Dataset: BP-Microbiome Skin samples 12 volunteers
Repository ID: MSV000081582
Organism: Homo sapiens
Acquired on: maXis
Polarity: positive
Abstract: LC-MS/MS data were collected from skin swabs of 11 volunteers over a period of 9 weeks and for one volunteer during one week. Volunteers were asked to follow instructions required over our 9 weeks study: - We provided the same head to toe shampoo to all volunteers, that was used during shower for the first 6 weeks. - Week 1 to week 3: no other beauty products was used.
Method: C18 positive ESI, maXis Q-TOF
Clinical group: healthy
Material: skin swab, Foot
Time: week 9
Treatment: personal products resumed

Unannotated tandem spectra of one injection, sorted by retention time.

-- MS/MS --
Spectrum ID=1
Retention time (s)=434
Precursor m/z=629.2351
mz,intensity
95.0868,26
135.1196,29
176.1463,26
177.1106,31
204.0349,29
245.1620,26
295.6963,29
301.2083,48
393.8042,29
546.4004,29
547.4033,39
622.9490,38
627.4302,35
629.2341,100

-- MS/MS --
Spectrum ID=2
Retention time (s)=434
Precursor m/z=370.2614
mz,intensity
115.0734,81
165.1651,64
211.2447,65
239.1422,69
265.2480,61
268.2643,62
273.2747,100
274.2888,77
290.3266,70
324.3290,91
349.0954,68
358.2246,73
368.3830,70
368.4229,86

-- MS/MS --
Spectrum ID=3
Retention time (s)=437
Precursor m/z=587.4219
mz,intensity
99.0427,46
107.0733,50
133.0874,100
177.1253,47
208.1386,50
221.1383,44
308.2248,58
329.3046,45
468.7398,50
536.4014,45
578.9045,85
580.4087,47
581.3722,77
587.4132,91

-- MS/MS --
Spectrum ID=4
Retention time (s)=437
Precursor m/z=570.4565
mz,intensity
133.0838,90
134.0909,54
139.1492,56
166.0913,57
177.1190,57
195.1242,57
210.1148,100
217.1127,51
298.1763,54
328.2268,69
330.2288,62
463.2812,60
553.4286,68
567.8852,70

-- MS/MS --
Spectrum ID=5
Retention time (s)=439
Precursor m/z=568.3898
mz,intensity
85.0991,40
141.1648,45
147.1160,44
155.0989,49
166.0887,40
177.1117,100
221.1370,48
247.1675,42
333.2050,63
352.7472,45
512.8825,44
542.8111,46
556.9068,51
565.3921,48

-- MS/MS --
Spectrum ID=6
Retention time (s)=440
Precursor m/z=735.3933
mz,intensity
85.0991,17
192.1504,18
223.1474,16
317.1002,17
447.3112,14
472.1157,15
481.3566,18
575.3486,20
615.4532,35
634.4172,14
649.3300,19
732.5409,16
733.4460,19
735.3947,100

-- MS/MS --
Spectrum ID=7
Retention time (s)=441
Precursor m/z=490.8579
mz,intensity
117.0889,36
133.0852,100
135.1219,45
156.1852,31
161.0825,38
177.1053,30
199.1351,50
221.1442,39
225.1443,32
265.1573,35
309.1784,34
338.3376,34
352.9017,42
371.7291,39

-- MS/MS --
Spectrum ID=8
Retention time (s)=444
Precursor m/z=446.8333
mz,intensity
89.0562,100
123.1168,43
133.0862,79
146.0714,43
183.1188,43
221.1414,46
265.1672,51
301.2085,44
340.6747,56
393.3649,43
415.2558,51
439.2922,52
444.3567,44
445.2884,47

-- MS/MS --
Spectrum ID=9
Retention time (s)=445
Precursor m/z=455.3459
mz,intensity
89.0593,62
127.1439,52
133.0885,90
166.0914,40
175.1031,40
188.1032,61
221.1334,78
285.2815,53
286.2191,42
309.1891,62
340.2105,100
349.2182,67
447.3257,69
447.8266,59

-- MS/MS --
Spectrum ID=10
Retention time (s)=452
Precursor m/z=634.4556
mz,intensity
89.0601,8
133.0891,8
175.0976,8
185.1173,7
243.1435,7
308.0222,7
333.2809,7
385.1711,6
408.0437,6
441.3858,7
517.7852,8
518.3779,7
615.5029,7
634.4567,100

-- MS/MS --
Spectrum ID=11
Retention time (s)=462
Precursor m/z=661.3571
mz,intensity
203.1101,9
211.0396,8
211.1320,9
243.2048,8
283.1197,10
321.2449,8
400.9392,8
449.1168,9
450.1917,8
541.4061,28
566.9113,9
643.1345,8
659.4601,9
661.3555,100

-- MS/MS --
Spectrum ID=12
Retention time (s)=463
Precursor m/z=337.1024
mz,intensity
146.0954,42
146.8533,4
169.1541,31
170.0732,4
201.1600,41
205.0840,27
224.8938,38
242.8485,30
319.2883,31
337.1068,100

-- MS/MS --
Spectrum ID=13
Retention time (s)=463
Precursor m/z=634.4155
mz,intensity
90.9777,43
95.0827,39
133.0872,71
158.1015,38
162.0984,40
176.1516,41
199.1407,51
231.1435,40
317.2491,51
327.2373,43
554.4617,100
555.4709,52
556.4711,38
601.3716,41

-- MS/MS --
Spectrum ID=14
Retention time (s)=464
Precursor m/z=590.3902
mz,intensity
131.0695,47
141.1686,49
163.1073,47
177.1107,44
245.1402,100
277.1408,45
279.2397,71
333.1216,45
351.8718,53
380.1898,47
439.7922,45
493.4011,72
510.4335,58
553.3757,52

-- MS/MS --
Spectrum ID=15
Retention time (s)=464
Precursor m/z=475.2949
mz,intensity
109.0988,34
133.0823,32
203.1782,36
251.0436,100
275.2379,31
285.0095,43
307.1066,33
308.1156,37
313.2789,41
419.2265,34
420.2473,34
435.2224,32
439.3420,42
475.2926,51

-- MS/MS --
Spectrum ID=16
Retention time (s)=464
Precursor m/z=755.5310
mz,intensity
89.0603,31
133.0866,59
144.0778,17
146.0907,23
166.0901,18
177.1160,21
199.1296,32
283.2610,45
627.3675,19
738.5131,19
739.0209,18
740.0103,18
747.0191,19
755.5319,100

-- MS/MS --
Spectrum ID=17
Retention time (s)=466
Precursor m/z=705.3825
mz,intensity
89.0586,12
133.0875,11
155.1807,11
177.1108,28
318.2593,13
343.3144,11
397.2134,11
447.2909,12
481.3443,11
585.4387,11
586.4509,13
701.4916,11
703.0088,11
705.3833,100

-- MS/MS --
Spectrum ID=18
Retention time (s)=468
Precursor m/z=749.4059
mz,intensity
89.0576,14
211.1436,13
239.0899,14
243.9495,17
255.0681,18
348.2157,18
412.3803,18
417.7954,13
517.1615,13
579.4092,14
631.2969,15
645.4609,15
648.4697,19
749.4050,100

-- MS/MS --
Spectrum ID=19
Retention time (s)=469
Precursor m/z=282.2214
mz,intensity
109.0966,8
134.0954,11
153.1269,7
169.0789,4
210.1310,11
211.1289,11
212.1208,10
282.2220,100

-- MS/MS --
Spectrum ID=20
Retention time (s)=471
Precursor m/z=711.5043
mz,intensity
102.0667,58
127.1505,79
133.0838,100
197.1287,58
219.2121,59
274.9707,52
283.2568,53
350.9661,59
395.2436,59
704.0002,58
707.7280,53
709.3525,60
709.4694,55
711.5101,71

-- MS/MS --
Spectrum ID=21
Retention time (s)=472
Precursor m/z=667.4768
mz,intensity
102.0661,23
133.0849,23
153.0975,15
177.1100,28
187.1027,15
232.1298,18
313.3134,20
321.0562,15
376.2193,15
601.8543,16
658.9581,20
659.4628,36
665.4509,19
667.4752,100

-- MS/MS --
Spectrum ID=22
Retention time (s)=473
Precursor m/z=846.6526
mz,intensity
97.0997,38
115.1093,55
116.1208,35
173.1533,81
279.1401,29
308.0505,37
335.1785,29
371.1737,30
539.2970,30
545.9514,31
548.1041,31
579.3807,32
724.5443,30
846.6458,100

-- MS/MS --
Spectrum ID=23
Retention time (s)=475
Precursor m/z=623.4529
mz,intensity
85.1022,35
89.0558,46
146.0883,31
173.1319,36
175.1031,31
179.1330,31
215.1489,35
295.6896,57
334.1857,38
337.2380,33
571.4268,32
614.9382,64
615.4318,49
623.4543,100

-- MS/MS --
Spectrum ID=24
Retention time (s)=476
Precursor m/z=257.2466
mz,intensity
95.0167,47
107.9762,39
111.1180,25
112.0819,41
182.2292,5
193.0802,35
221.9756,38
231.8299,45
253.9198,14
257.2446,100

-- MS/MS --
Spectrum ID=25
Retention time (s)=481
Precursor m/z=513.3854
mz,intensity
95.0846,46
125.1343,51
133.0867,100
177.1121,63
188.1073,44
331.7006,46
395.2474,66
491.7841,43
495.3570,76
496.3531,51
504.8745,50
505.8655,77
507.3483,51
507.6663,58

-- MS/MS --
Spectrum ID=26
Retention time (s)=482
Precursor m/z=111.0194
mz,intensity
99.5141,39
100.5161,51
102.2033,8
108.5181,100
109.5186,36

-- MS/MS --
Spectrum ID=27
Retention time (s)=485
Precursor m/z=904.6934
mz,intensity
101.0949,10
115.1110,42
116.1143,12
117.0911,13
173.1529,51
231.1949,13
281.1296,11
327.9027,9
387.2027,10
450.3310,9
895.6481,11
901.6520,13
902.5576,9
904.6934,100

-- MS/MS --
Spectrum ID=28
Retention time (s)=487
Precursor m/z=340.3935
mz,intensity
108.8996,11
135.1173,9
150.1552,10
177.0948,5
180.0621,10
203.8731,4
224.8997,5
235.9129,9
238.1134,8
247.1550,8
304.3111,5
325.3198,7
338.1036,8
340.3946,100

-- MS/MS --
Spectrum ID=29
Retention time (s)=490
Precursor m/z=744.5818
mz,intensity
89.0585,15
115.1129,9
133.0842,19
173.1549,16
177.1126,13
221.1383,14
227.9659,10
231.2069,9
241.2124,9
269.7151,9
290.2249,9
311.2990,11
742.5645,9
744.5820,100

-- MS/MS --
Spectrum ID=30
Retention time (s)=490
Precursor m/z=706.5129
mz,intensity
99.1199,26
101.0618,37
133.0891,28
147.1039,29
184.0668,27
184.8876,31
191.1845,30
242.0623,27
298.0699,27
337.2122,28
354.2394,26
410.9121,26
703.4969,34
706.5162,100

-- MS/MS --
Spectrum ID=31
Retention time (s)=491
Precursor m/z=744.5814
mz,intensity
117.0911,100
133.0857,33
169.0870,36
175.1321,46
243.1834,29
270.7088,38
289.2405,31
312.2951,59
385.2429,29
525.3632,30
658.4861,28
727.6085,31
742.5678,56
744.5862,63

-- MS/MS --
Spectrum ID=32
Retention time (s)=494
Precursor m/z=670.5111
mz,intensity
91.0744,25
117.0867,26
133.0869,24
145.1263,30
161.1456,25
200.9486,35
307.2833,25
383.3281,23
455.3949,24
464.2658,27
659.9556,30
667.4122,23
668.4687,23
670.5090,100

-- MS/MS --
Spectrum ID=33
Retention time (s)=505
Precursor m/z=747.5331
mz,intensity
115.0691,32
117.0932,67
133.0896,47
177.1106,34
214.1526,39
221.1649,49
231.1906,32
268.1275,35
336.7670,34
337.1027,45
419.2227,32
455.3397,33
739.5203,57
747.5224,100

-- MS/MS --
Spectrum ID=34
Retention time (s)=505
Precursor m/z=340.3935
mz,intensity
87.0801,8
101.0590,10
139.1516,8
163.0768,9
186.7737,7
196.2097,6
243.9712,4
248.7890,8
261.1488,5
277.1540,7
296.2981,4
338.0998,4
340.3929,100

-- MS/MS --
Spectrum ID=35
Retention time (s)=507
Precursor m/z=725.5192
mz,intensity
111.0720,73
133.0864,62
166.0862,63
177.1134,95
198.2301,64
210.1252,71
221.1354,68
227.1279,65
349.2626,68
395.2635,73
443.8831,61
537.4796,62
717.0021,100
717.5121,85

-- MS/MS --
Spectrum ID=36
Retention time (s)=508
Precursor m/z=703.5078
mz,intensity
87.0580,29
113.1348,55
133.0830,45
162.9044,29
177.1125,46
183.1700,29
251.1214,30
263.1577,29
377.8023,30
615.0060,29
695.0021,29
695.4905,47
701.4792,64
703.5062,100

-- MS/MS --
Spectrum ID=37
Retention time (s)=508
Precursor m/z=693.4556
mz,intensity
185.0852,10
205.1611,9
211.0898,23
228.1312,10
229.1503,9
437.2126,17
483.3606,15
505.3401,15
506.3455,9
685.9880,9
691.4362,15
691.4751,15
691.4958,9
693.4553,100

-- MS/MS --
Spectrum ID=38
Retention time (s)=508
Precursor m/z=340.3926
mz,intensity
128.0107,1
211.1005,15
243.1091,9
267.0255,1
274.1574,13
297.1546,14
338.1186,15
340.3929,100

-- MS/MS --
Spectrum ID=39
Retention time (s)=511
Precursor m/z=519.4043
mz,intensity
115.0701,23
115.1143,100
117.0892,50
173.1552,80
174.1593,23
175.1312,26
203.1597,23
214.1555,54
231.1940,37
232.2057,26
269.7192,36
298.7468,40
311.2939,29
369.2587,27

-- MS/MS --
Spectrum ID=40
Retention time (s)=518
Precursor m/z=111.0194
mz,intensity
99.4627,24
99.5117,100
100.5078,65
101.0791,19
108.5182,79
109.5146,84

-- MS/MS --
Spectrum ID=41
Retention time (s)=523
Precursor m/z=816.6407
mz,intensity
133.0821,16
161.1130,13
167.0280,18
177.1107,23
197.2284,19
199.1774,16
263.1900,12
388.1819,12
429.2437,27
591.5652,12
799.6121,25
806.5590,13
814.6088,16
816.6378,100

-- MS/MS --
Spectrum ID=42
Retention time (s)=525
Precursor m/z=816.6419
mz,intensity
91.0783,21
127.1484,25
133.0873,40
157.1009,21
177.1133,32
221.1415,20
297.3172,25
342.9131,26
397.2504,21
429.2301,31
617.3746,20
799.6035,25
814.2496,22
816.6342,100

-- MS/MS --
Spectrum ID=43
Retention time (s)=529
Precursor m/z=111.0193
mz,intensity
90.5668,42
92.0008,43
99.5122,54
100.1876,21
108.5175,100
109.5125,38

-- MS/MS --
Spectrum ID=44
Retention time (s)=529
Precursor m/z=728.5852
mz,intensity
87.0431,29
131.0833,34
171.1387,47
177.1107,41
291.2160,43
311.2794,31
320.8748,31
323.1793,32
439.3214,30
466.9085,31
582.6968,35
650.4406,31
726.5811,39
728.5808,100

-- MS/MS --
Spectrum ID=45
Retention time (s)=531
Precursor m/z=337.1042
mz,intensity
107.9929,25
125.1345,19
184.8879,13
198.8661,16
200.9573,13
209.0950,20
227.2374,19
229.8881,7
298.3072,15
319.2887,19
335.2988,9
337.1050,100

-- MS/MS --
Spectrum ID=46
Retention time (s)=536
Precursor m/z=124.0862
mz,intensity
123.0947,15
124.0369,27
124.0855,100

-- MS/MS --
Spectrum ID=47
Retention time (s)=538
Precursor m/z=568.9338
mz,intensity
89.0563,37
115.1105,50
117.0899,46
173.1527,100
174.1505,30
175.1324,32
231.1962,31
280.2653,34
298.7461,31
314.2643,44
347.2757,32
461.3708,27
552.5010,31
568.9369,28

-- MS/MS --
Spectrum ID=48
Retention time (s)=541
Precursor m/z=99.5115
mz,intensity
97.0094,31
98.0086,37
99.5140,100

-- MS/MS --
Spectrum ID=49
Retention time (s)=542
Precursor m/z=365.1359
mz,intensity
90.9757,51
158.9672,67
164.9300,92
184.8874,100
226.9502,90
243.1054,45
253.0683,45
277.0041,47
296.8661,48
320.8278,44
320.8563,50
329.1779,45
347.8035,57
365.1354,98

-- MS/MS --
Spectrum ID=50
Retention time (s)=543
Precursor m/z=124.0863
mz,intensity
123.0902,19
123.9662,21
124.0351,19
124.0867,100

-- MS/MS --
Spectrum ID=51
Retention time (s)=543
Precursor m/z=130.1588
mz,intensity
76.0171,14
82.1019,14
97.9477,13
110.9547,19
111.0181,66
115.9644,15
126.9601,15
130.1566,100

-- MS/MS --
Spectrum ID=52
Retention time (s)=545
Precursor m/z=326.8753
mz,intensity
87.0209,5
90.9758,43
93.0698,37
116.9708,52
158.9640,100
191.0611,41
191.9001,39
194.8636,32
279.9048,52
282.8459,37
325.1624,46
325.2700,16

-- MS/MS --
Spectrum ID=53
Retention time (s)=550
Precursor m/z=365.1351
mz,intensity
80.9477,49
91.9873,28
133.0822,42
182.8873,31
184.8838,42
226.9533,63
246.9455,38
252.8851,28
253.8851,38
296.8664,29
309.1259,29
331.1288,38
347.3174,33
365.1371,100

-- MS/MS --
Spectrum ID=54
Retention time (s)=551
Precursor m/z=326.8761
mz,intensity
90.9772,57
158.9635,100
162.9068,26
176.0830,25
176.9705,18
190.8988,23
192.9036,25
227.1623,29
279.9078,25
281.9010,24
282.8412,44
284.8418,21
298.2692,24
325.2661,16

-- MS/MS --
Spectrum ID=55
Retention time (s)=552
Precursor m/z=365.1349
mz,intensity
153.1222,22
158.9613,21
162.9068,19
184.8877,21
184.9120,20
195.0577,17
207.2162,21
226.9496,16
233.2276,17
252.8821,22
320.8727,21
321.3271,17
363.1479,16
365.1328,100

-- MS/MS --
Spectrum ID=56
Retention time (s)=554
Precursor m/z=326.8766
mz,intensity
90.9748,74
128.9548,36
132.9894,83
147.0076,37
158.9612,100
159.0830,37
162.9069,39
261.8918,57
263.8837,36
288.8755,53
304.6859,38
306.9526,43
309.2137,37
325.1873,40

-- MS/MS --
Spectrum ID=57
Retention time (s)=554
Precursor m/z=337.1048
mz,intensity
101.0571,22
111.0867,31
142.1198,15
151.0971,21
203.9016,15
266.1490,19
282.7188,30
300.1951,16
303.3134,22
318.1742,15
319.2424,26
321.3451,18
335.3118,20
337.1043,100

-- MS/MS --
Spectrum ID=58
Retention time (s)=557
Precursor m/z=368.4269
mz,intensity
90.9778,17
164.0685,18
183.9159,12
184.8896,40
217.9191,19
252.8790,24
298.8669,20
302.1649,23
319.1073,12
346.2340,13
349.1847,19
366.1659,14
366.3675,15
368.4250,100

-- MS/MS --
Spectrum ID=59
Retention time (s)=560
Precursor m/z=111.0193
mz,intensity
101.0091,46
102.0427,34
107.0117,58
109.0220,100
111.0175,48

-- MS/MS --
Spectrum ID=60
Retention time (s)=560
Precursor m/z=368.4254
mz,intensity
147.0075,8
161.1330,9
180.1796,6
184.8897,11
185.8876,7
195.9861,8
208.0555,6
248.0435,9
248.9052,6
251.1275,6
251.7864,7
252.8821,7
366.4090,7
368.4252,100

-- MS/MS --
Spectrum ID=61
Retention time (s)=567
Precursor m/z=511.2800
mz,intensity
134.0080,30
142.9372,100
147.1182,34
212.8975,29
216.9192,30
226.1474,30
231.1039,32
238.9145,32
268.8504,36
290.0079,36
306.1897,32
419.2672,48
442.7943,32
463.1353,30

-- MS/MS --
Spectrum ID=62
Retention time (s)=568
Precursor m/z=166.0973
mz,intensity
124.0827,20
147.0945,18
148.0846,15
166.0949,100

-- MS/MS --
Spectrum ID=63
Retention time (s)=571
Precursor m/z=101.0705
mz,intensity
101.0704,100

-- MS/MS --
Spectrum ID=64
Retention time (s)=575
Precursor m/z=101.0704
mz,intensity
101.0720,100

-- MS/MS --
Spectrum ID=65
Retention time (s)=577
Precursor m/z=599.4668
mz,intensity
169.0195,18
195.1186,20
226.9567,18
240.0867,20
263.2378,20
268.1664,16
309.2773,19
317.1662,21
323.3289,16
362.9316,17
401.3970,19
411.3616,100
412.3684,42
533.3529,18

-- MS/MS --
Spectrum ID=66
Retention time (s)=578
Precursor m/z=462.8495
mz,intensity
133.0821,33
158.9630,57
181.2000,32
190.9012,27
200.9568,34
226.9533,100
252.8761,32
282.8418,34
284.8110,37
294.9545,27
330.8138,40
392.7729,32
394.7176,33
402.8597,30

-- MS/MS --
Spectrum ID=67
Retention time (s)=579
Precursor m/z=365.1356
mz,intensity
80.9460,41
90.9767,100
99.1159,44
101.0590,37
158.9650,71
160.0044,31
184.8892,77
226.9495,42
296.8734,30
312.9546,38
320.8666,34
330.8288,29
347.2741,39
365.1367,77

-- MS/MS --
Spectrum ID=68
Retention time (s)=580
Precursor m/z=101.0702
mz,intensity
98.7759,16
101.0706,100

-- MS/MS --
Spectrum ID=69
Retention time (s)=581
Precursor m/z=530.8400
mz,intensity
90.9778,70
128.9525,77
158.9715,78
159.9693,69
166.0914,60
184.8894,86
200.9516,78
233.9143,92
255.1317,70
265.1057,60
306.8933,71
327.8059,84
329.2436,95
463.3971,100

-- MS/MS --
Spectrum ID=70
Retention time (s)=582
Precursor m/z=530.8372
mz,intensity
88.9789,21
137.0957,18
158.9637,25
161.0221,18
198.8604,16
204.9105,19
226.9495,100
227.2013,16
243.1276,21
252.9992,16
270.8691,18
294.9460,18
298.2315,21
462.7811,17

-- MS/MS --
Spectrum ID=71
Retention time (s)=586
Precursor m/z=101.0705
mz,intensity
100.0742,20
100.1080,9
101.0736,100

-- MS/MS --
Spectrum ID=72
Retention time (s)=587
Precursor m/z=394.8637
mz,intensity
90.9758,42
107.9690,42
130.1630,33
135.1197,47
158.9632,97
159.1080,42
159.9693,44
184.8877,37
190.8960,44
190.9675,36
226.9491,100
282.8188,40
377.3346,49
379.3182,42

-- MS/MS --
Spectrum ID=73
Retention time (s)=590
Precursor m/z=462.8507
mz,intensity
85.1046,38
90.9764,63
113.1304,34
120.9842,34
158.9653,55
165.0834,33
208.8850,32
226.9512,100
227.9569,52
231.1163,48
257.8983,37
296.8562,38
418.8403,34
447.3871,33

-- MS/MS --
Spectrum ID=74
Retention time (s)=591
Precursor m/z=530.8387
mz,intensity
90.9738,26
158.9664,52
183.1779,23
216.9165,31
226.9508,100
267.0902,30
271.2649,24
273.0786,27
324.8000,33
346.7926,28
363.0796,39
401.1265,28
485.7238,24
486.6794,27

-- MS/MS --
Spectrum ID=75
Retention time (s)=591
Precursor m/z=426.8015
mz,intensity
90.9777,28
158.9576,31
184.8877,100
185.8891,29
193.1411,38
243.0995,36
244.8508,36
261.1168,40
271.8546,35
289.9033,33
293.2061,33
297.2194,26
380.2983,33
425.2849,27

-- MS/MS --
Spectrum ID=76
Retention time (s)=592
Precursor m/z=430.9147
mz,intensity
90.9740,20
158.9651,37
177.1134,20
223.0107,19
226.9500,100
227.9581,30
228.9485,18
276.8531,19
294.9312,23
294.9559,23
296.0897,20
297.0722,18
297.2744,24
429.2958,25

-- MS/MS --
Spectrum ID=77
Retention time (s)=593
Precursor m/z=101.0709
mz,intensity
100.5082,36
101.0698,100

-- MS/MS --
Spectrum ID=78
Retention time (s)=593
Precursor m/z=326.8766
mz,intensity
90.9762,95
91.9779,30
92.9490,27
98.9597,33
158.9601,100
184.8878,43
190.9071,36
191.9000,29
191.9247,29
217.1568,32
261.8970,26
263.8901,35
282.8959,19
325.3199,37

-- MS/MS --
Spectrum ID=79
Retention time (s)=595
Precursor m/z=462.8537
mz,intensity
85.1028,19
90.9757,22
98.9814,18
158.9638,20
163.1479,16
226.9521,100
265.1930,15
283.2603,21
294.9447,27
296.8734,16
367.3269,16
377.0141,20
381.2526,20
460.2867,20

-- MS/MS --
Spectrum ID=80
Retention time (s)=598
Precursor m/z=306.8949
mz,intensity
84.9397,67
151.8604,71
178.9568,55
194.9106,57
194.9605,55
197.8552,71
198.8631,67
218.8680,60
240.1609,73
245.2834,100
249.0840,61
290.8926,71
297.2263,89
305.1598,79

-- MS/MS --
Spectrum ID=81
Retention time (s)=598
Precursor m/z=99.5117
mz,intensity
77.9971,8
78.9957,8
79.0168,53
83.9167,8
87.0019,20
88.0045,30
88.0232,85
89.0005,13
90.0056,7
96.0089,33
97.0088,63
97.0285,100
98.0066,27

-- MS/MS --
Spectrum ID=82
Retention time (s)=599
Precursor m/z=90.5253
mz,intensity
79.0172,86
82.0226,9
87.0318,6
87.9243,5
88.0229,100

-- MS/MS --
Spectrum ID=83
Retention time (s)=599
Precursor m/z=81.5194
mz,intensity
78.8226,30
79.0168,100
79.0611,27
79.0841,15
79.2556,42
79.3278,39
79.3636,15
79.5160,48

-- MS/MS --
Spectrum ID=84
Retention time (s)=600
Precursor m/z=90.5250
mz,intensity
78.8738,8
79.0178,67
79.1141,5
87.0029,32
88.0220,100
89.0200,11
